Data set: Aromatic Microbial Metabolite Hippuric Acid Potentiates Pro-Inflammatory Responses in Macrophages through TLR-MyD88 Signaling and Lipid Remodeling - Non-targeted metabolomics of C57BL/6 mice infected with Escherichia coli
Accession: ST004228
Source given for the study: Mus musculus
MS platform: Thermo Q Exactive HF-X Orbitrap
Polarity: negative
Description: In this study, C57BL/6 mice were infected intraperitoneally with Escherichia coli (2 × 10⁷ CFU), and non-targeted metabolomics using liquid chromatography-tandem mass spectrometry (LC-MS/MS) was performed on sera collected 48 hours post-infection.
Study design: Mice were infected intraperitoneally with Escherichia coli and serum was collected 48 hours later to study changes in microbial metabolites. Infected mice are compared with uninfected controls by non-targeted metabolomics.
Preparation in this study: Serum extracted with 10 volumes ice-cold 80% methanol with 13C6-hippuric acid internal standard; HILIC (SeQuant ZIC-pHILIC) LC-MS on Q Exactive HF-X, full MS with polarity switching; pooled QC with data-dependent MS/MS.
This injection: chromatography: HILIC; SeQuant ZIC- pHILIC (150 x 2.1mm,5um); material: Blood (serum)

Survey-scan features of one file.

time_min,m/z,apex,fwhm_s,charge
2.71,140.0812,1.8e6,7,-
2.71,311.1688,1.1e6,42,-
2.71,166.9936,1.1e6,214,-
2.71,115.9206,6.2e5,8,-
2.71,117.9286,2.6e5,9,-
2.71,235.1214,1.5e5,19,-
2.71,299.2592,1.2e5,28,-
2.71,248.9023,1.2e5,30,-
2.71,313.0787,1.0e5,17,-
2.71,181.0871,1.0e5,8,-
2.71,407.0069,9.4e4,11,-
2.73,213.0154,9.9e5,22,-
2.73,130.9441,8.7e5,10,-
2.73,248.0801,7.8e5,16,2
2.73,339.1999,3.8e5,48,-
2.73,171.0663,3.8e5,42,-
2.73,132.9234,2.0e5,7,-
2.73,164.1161,2.0e5,28,-
2.73,199.0611,1.6e5,10,-
2.73,241.1083,1.6e5,16,-
2.73,185.0455,1.2e5,17,-
2.73,397.1981,1.2e5,17,-
2.73,297.2799,1.1e5,15,-
2.73,95.0138,9.3e4,19,-
2.75,154.0873,9.9e5,24,1
2.75,145.0506,5.4e5,10,-
2.75,133.0869,4.7e5,18,-
2.75,228.2050,4.5e5,34,-
2.75,68.9957,4.3e5,12,-
2.75,223.0285,3.6e5,17,-
2.75,127.0399,3.3e5,13,-
2.75,127.0764,2.8e5,258,-
2.75,83.0251,2.3e5,7,-
2.75,170.1186,2.1e5,18,-
2.75,307.1664,2.1e5,17,-
2.75,75.0207,2.1e5,8,-
2.75,123.0451,2.0e5,18,-
2.75,193.1082,1.9e5,10,-
2.75,330.1711,1.8e5,18,-
2.75,208.0979,1.7e5,41,-
2.75,201.1133,1.7e5,16,-
2.75,152.0716,1.7e5,19,-
2.75,257.1759,1.6e5,9,-
2.75,301.2174,1.5e5,36,-
2.75,419.2934,1.5e5,24,-
2.75,83.0502,1.4e5,20,-
2.75,255.0880,1.3e5,15,-
2.75,259.1188,1.0e5,11,-
2.75,88.0404,9.7e4,25,-
2.75,313.2388,9.2e4,8,-
2.76,125.0545,3.7e6,6,1
2.76,369.1496,2.7e6,3,-
2.76,129.0556,1.9e6,7,-
2.76,199.1704,1.8e6,146,-
2.76,395.1590,1.7e6,4,-
2.76,117.0556,1.5e6,4,-
2.76,391.1317,1.4e6,4,-
2.76,185.0681,1.2e6,4,-
2.76,178.0510,1.0e6,4,-
2.76,283.9964,8.9e5,4,-
2.76,154.0605,8.5e5,4,-
2.76,138.0655,5.2e5,4,-
2.76,133.9917,4.9e5,4,-
2.76,98.0659,3.6e5,6,-
2.76,159.1026,3.5e5,6,-
2.76,199.0976,2.8e5,15,-
2.76,226.1087,2.7e5,7,-
2.76,326.1876,2.6e5,13,-
2.76,208.0648,2.3e5,4,-
2.76,187.0611,2.3e5,12,-
2.76,114.9363,2.0e5,8,-
2.76,111.0451,2.0e5,11,-
2.76,173.0818,1.8e5,10,-
2.76,134.8946,1.7e5,3,-
2.76,325.1559,1.6e5,12,-
2.76,99.0087,1.5e5,8,-
2.76,79.9573,1.5e5,18,-
2.76,231.0874,1.4e5,12,-
2.76,141.0557,1.3e5,29,-
2.76,268.0536,1.3e5,8,-
2.76,299.2017,1.3e5,35,-
2.76,240.1436,1.2e5,20,-
2.76,165.0920,1.1e5,35,-
2.76,271.2279,1.1e5,17,-
2.76,233.1913,1.0e5,28,-
2.76,309.1744,1.0e5,28,-
2.76,151.0764,9.4e4,21,-
2.78,76.0121,4.4e6,6,-
2.78,129.0920,3.7e6,6,-
2.78,73.0295,3.7e6,10,1
2.78,423.0021,2.4e6,3,-
2.78,194.0492,2.3e6,4,-
2.78,242.9830,1.7e6,3,-
2.78,111.0200,7.8e5,6,-
2.78,136.9913,6.1e5,3,-
2.78,215.0926,6.1e5,6,-
2.78,186.1135,5.7e5,3,-
2.78,243.1602,5.0e5,3,-
2.78,129.0305,4.9e5,7,-
2.78,206.0531,4.6e5,6,-
2.78,74.9910,4.1e5,10,-
2.78,156.0666,3.2e5,4,-
2.78,130.9311,2.8e5,28,-
2.78,233.1031,2.7e5,6,-
2.78,279.2330,2.6e5,16,-
2.78,137.0356,2.4e5,8,-
2.78,145.0869,2.4e5,18,-
2.78,97.0659,1.9e5,11,-
2.78,384.0328,1.9e5,6,-
2.78,245.1031,1.8e5,7,-
2.78,248.9733,1.8e5,37,-
2.78,170.0823,1.8e5,26,-
2.78,227.0927,1.6e5,12,-
2.78,97.0294,1.4e5,35,-
2.78,113.0244,1.3e5,44,-
2.78,132.9294,1.2e5,25,-
2.78,112.0404,1.1e5,21,-
2.78,187.1339,1.1e5,21,-
2.78,340.2034,1.1e5,26,-
2.78,167.0351,1.1e5,38,-
2.78,137.9405,1.1e5,36,-
2.78,149.0243,1.1e5,25,-
2.78,217.0718,1.0e5,11,-
2.78,94.0009,9.6e4,10,-
2.78,251.0961,9.6e4,27,-
2.78,138.9706,9.5e4,35,-
2.80,241.0928,5.0e6,4,-
2.80,201.0769,2.7e5,12,-
2.80,197.1028,2.5e5,4,-
2.80,110.0247,1.3e5,15,-
2.80,373.1147,1.3e5,21,-
2.80,166.0593,1.0e5,15,-
2.82,84.0091,1.7e6,6,-
2.82,115.0400,1.2e6,100,-
2.82,175.0725,5.4e5,6,-
2.84,76.9700,7.7e5,17,-
2.86,129.0921,3.5e6,8,-
2.86,110.9757,4.0e5,8,-
2.90,137.0243,9.6e4,56,-
2.91,262.1451,9.8e4,14,-
2.93,229.1446,1.7e5,7,-
2.93,440.8725,1.3e5,11,-
2.93,358.8806,1.2e5,32,-
2.93,114.0686,1.0e5,14,-
2.93,167.0537,9.9e4,34,-
2.95,112.9856,3.8e6,10,-
2.97,166.0512,3.5e5,19,-
2.97,82.9542,1.6e5,9,-
2.99,79.9573,1.1e5,9,-
3.01,73.0296,3.9e6,23,1
3.03,73.0295,4.0e6,7,1
3.05,121.0295,5.5e6,7,-
3.07,358.0366,2.4e5,42,-
3.07,474.8429,9.7e4,20,-
3.12,112.9856,3.5e6,10,-
3.12,129.0921,3.5e6,8,-
3.12,95.9801,8.3e5,74,-
3.14,171.1391,3.2e6,18,-
3.16,168.9994,2.0e5,9,-
3.18,76.0121,1.9e6,5,-
3.22,75.0138,3.6e5,16,-
3.22,75.0449,9.5e4,17,-
3.23,73.0295,3.5e6,8,-
3.23,129.0921,3.4e6,3,-
3.25,76.9700,9.0e5,20,-
3.25,149.0971,1.2e5,65,-
3.25,79.9574,1.1e5,16,-
3.27,87.0451,5.3e6,9,-
3.27,152.0352,8.1e5,167,-
3.27,183.0679,3.4e5,26,-
3.27,75.0037,3.0e5,14,-
3.27,298.9136,1.8e5,77,-
3.27,75.0153,1.3e5,8,-
3.29,93.0013,1.2e6,11,-
3.29,172.9578,8.5e5,45,-
3.31,73.0295,3.6e6,5,-
3.33,75.0099,5.3e5,16,-
3.39,73.0295,3.7e6,5,-
3.40,87.0451,5.5e6,17,-
3.40,129.0921,3.7e6,11,-
3.40,112.9856,3.6e6,14,-
3.40,171.1390,3.2e6,7,-
3.42,87.0451,5.1e6,3,-
3.42,126.0608,1.8e6,10,-
3.42,76.9700,8.3e5,12,-
3.42,74.9910,3.3e5,33,-
3.46,76.0121,1.3e6,18,-
3.46,75.0142,1.8e5,17,-
3.46,251.0320,9.2e4,12,-
3.48,171.1390,3.3e6,8,-
3.48,273.0764,2.4e5,12,-
3.48,146.9659,1.3e5,8,-
3.50,173.0454,3.3e5,18,-
3.52,112.9856,3.6e6,15,-
3.52,126.9049,1.4e5,32,-
3.54,73.0295,3.7e6,16,-
3.54,129.0920,3.3e6,8,-
3.54,235.9536,3.4e5,16,-
3.56,85.0295,9.2e5,6,-
3.61,220.9363,1.0e5,82,-
3.63,85.0295,8.6e5,10,-
3.63,76.9700,8.4e5,7,-
3.63,131.0349,1.1e5,180,-
3.65,89.0244,2.1e6,10,-
3.65,93.0013,1.3e6,17,-
3.65,163.1128,9.7e5,7,-
3.69,121.0295,5.6e6,3,-
3.71,73.0295,3.7e6,9,-
3.71,89.0244,1.8e6,7,-
3.71,257.9248,1.4e5,97,-
3.71,215.1289,9.3e4,36,-
3.73,85.0295,9.6e5,22,-
3.73,95.9801,8.0e5,23,-
3.74,172.9578,8.8e5,12,-
3.74,76.9700,8.5e5,16,-
3.78,79.9573,9.3e4,14,-
3.82,171.1391,3.3e6,12,-
3.84,227.2018,2.0e6,42,-
3.84,115.0400,1.0e6,15,-
3.86,87.0451,5.5e6,24,-
3.86,129.0921,3.6e6,7,-
3.86,93.0013,1.4e6,12,-
3.86,275.9353,1.1e5,78,-
3.88,73.0295,3.7e6,10,-
3.90,96.9774,6.1e5,106,-
3.90,239.0439,2.6e5,15,-
3.91,276.9317,3.7e5,96,-
3.91,470.0092,2.1e5,94,1
3.95,172.9578,1.1e6,18,-
3.97,73.0295,3.5e6,6,-
3.97,89.0244,1.8e6,39,-
3.97,79.9573,9.6e4,9,-
3.99,112.9856,3.7e6,20,-
3.99,171.1391,3.2e6,23,-
3.99,84.0091,1.6e6,36,-
3.99,417.1170,1.3e5,18,-
4.01,76.9700,9.0e5,9,-
4.01,95.9801,8.9e5,32,-
4.05,396.8652,1.6e5,53,-
4.10,93.0013,1.3e6,27,-
4.10,335.9022,1.6e5,62,-
4.10,414.8761,1.2e5,54,-
4.12,87.0451,5.3e6,10,-
4.12,112.9856,3.6e6,7,-
4.12,169.0982,8.8e5,86,-
4.12,336.8986,5.6e5,96,-
4.14,163.1129,1.1e6,35,-
4.14,152.0353,7.7e5,6,-
4.16,140.9863,1.3e5,17,-
4.20,258.9211,5.7e5,97,-
4.20,380.9055,1.4e5,78,-
4.22,392.0319,1.2e5,92,-
4.22,171.0324,1.1e5,6,-
4.22,87.0464,9.5e4,8,-
4.24,73.0295,3.8e6,11,-
4.24,112.9856,3.7e6,11,-
4.24,115.0400,1.0e6,32,-
4.26,129.0921,3.6e6,12,-
4.26,76.9701,9.0e5,19,-
4.26,279.2331,5.1e5,5,-
4.26,343.0725,1.2e5,36,-
4.26,259.9208,1.1e5,56,-
4.26,285.0747,9.9e4,14,-
4.26,315.0851,9.2e4,8,-
4.27,75.0088,5.3e6,7,-
4.27,337.8982,1.4e5,59,-
4.31,135.0663,2.2e6,5,-
4.35,75.0087,4.5e6,6,-
4.35,84.0091,1.4e6,5,1
4.35,93.0014,1.2e6,8,-
4.35,116.9285,7.5e5,17,-
4.37,171.1391,3.1e6,14,-
4.39,129.0921,3.4e6,8,-
4.39,95.9801,8.9e5,10,-
4.39,68.9957,2.6e5,159,-
4.39,75.0451,1.3e5,124,-
4.41,79.9574,9.9e4,19,-
4.43,116.9285,7.1e5,5,-
4.43,157.0505,1.3e5,19,-
4.44,170.9969,1.2e6,103,1
4.46,76.9700,9.9e5,7,-
4.46,163.1128,9.7e5,15,-
4.46,135.9450,2.2e5,199,-
4.46,196.0285,1.3e5,16,-
4.46,319.0141,1.1e5,17,-
4.46,181.0718,1.1e5,18,-
4.46,394.9947,1.1e5,27,-
4.46,450.1280,1.0e5,20,-
4.48,354.1401,3.4e5,25,-
4.48,161.0625,2.8e5,10,-
4.50,177.0224,2.1e5,18,-
4.50,221.0294,1.4e5,20,-
4.52,87.0451,5.4e6,6,-
4.52,129.0921,3.5e6,10,-
4.52,299.0066,1.2e5,22,-
4.54,112.9856,3.8e6,28,-
4.54,85.0295,1.1e6,16,-
4.54,137.9866,4.5e5,65,-
4.54,383.0996,2.4e5,17,-
4.54,302.0357,1.2e5,17,-
4.54,69.0345,1.2e5,17,-
4.54,382.1031,9.7e4,16,-
4.56,73.0295,3.7e6,22,-
4.56,239.0401,1.8e6,20,-
4.56,76.9700,8.3e5,5,-
4.56,279.1257,5.9e5,15,1
4.56,238.0437,4.6e5,19,-
4.56,278.1293,1.7e5,15,-
4.58,171.1390,3.2e6,12,-
4.58,93.0013,1.3e6,7,-
4.58,163.1128,1.1e6,7,-
4.58,317.0173,9.7e5,25,-
4.58,316.0209,2.5e5,25,-
4.58,261.0220,1.8e5,25,-
4.58,71.0138,1.8e5,137,-
4.58,461.0772,1.5e5,16,-
4.58,105.0000,1.4e5,251,-
4.58,110.9757,1.2e5,62,-
4.60,161.0626,2.3e5,5,-
4.60,318.0167,9.6e4,27,-
4.61,95.9801,8.0e5,5,-
4.61,134.0490,4.7e5,7,-
4.61,234.9916,1.6e5,18,-
4.63,237.0916,2.4e6,32,1
4.63,170.9969,1.2e6,20,-
4.63,240.0398,1.0e5,26,-
4.63,353.1438,9.7e4,22,-
4.65,75.0087,4.3e6,16,-
4.65,227.2017,2.0e6,96,-
4.65,84.0091,1.5e6,33,-
4.65,448.1795,1.3e5,18,-
4.69,76.9700,9.2e5,11,-
4.69,166.0581,9.7e4,19,-
4.71,134.0490,7.1e5,6,-
4.73,93.0013,1.3e6,12,-
4.77,163.1128,1.0e6,9,-
4.77,134.0490,8.0e5,8,-
4.77,107.0502,1.7e5,223,-
4.77,248.5818,9.9e4,44,-
4.77,79.9573,9.4e4,9,-
4.78,73.0295,3.9e6,6,-
4.78,171.1390,3.2e6,12,-
4.78,172.9578,1.2e6,35,-
4.78,85.0295,1.1e6,12,-
4.78,96.9773,6.7e5,32,-
4.78,411.0568,1.4e5,25,-
4.84,102.0560,7.0e5,66,-
4.84,124.9913,1.2e5,31,-
4.86,75.0087,4.0e6,9,-
4.90,73.0295,3.8e6,10,-
4.90,89.0244,1.8e6,32,-
4.90,199.1704,1.4e6,14,-
4.90,93.0013,1.3e6,27,-
4.90,134.0490,5.8e5,14,-
4.90,79.9573,1.0e5,8,-
4.92,166.0581,1.1e5,25,-
4.94,135.0814,1.4e5,136,-
4.95,199.1703,1.3e6,18,-
4.97,87.0451,5.3e6,10,-
4.99,84.0090,1.5e6,6,-
5.01,73.0294,3.7e6,7,-
5.01,170.9968,8.6e5,11,-
5.09,171.1390,2.8e6,7,-
5.11,105.9359,9.7e4,96,-
5.12,134.0490,5.6e5,11,-
5.14,129.0920,3.3e6,6,-
5.16,102.0560,6.9e5,14,-
5.18,163.1128,1.2e6,31,-
5.20,112.9855,3.7e6,29,-
5.20,397.1980,9.3e4,39,-
5.22,255.2331,3.9e6,57,-
5.22,73.0295,3.8e6,17,-
5.22,237.1245,3.7e6,113,-
5.22,129.0920,3.5e6,10,-
5.22,171.1390,3.1e6,9,-
5.22,89.0244,1.8e6,49,-
5.22,170.9968,9.5e5,10,-
5.33,95.9801,9.1e5,34,-
5.35,112.9856,3.2e6,6,-
5.35,171.1391,2.9e6,12,-
5.35,115.0400,1.1e6,33,-
5.37,93.0013,1.2e6,6,-
5.37,85.0295,1.1e6,25,-
5.43,115.0400,1.1e6,25,-
5.43,152.0352,8.2e5,186,-
5.43,79.9574,1.1e5,16,-
5.45,87.0451,5.5e6,11,-
5.45,129.0920,3.5e6,15,-
5.45,75.0087,2.1e6,25,-
5.45,93.0013,1.2e6,15,-
5.45,170.9969,9.0e5,9,-
5.45,156.0753,2.1e5,25,-
5.45,91.0232,1.3e5,12,-
5.46,95.9801,9.2e5,11,-
5.48,199.1703,1.3e6,19,-
5.48,76.9700,9.8e5,7,-
5.50,84.0091,1.6e6,32,-
5.50,173.0955,7.2e5,20,-
5.50,156.0666,1.7e5,91,-
5.54,237.1245,3.3e6,111,-
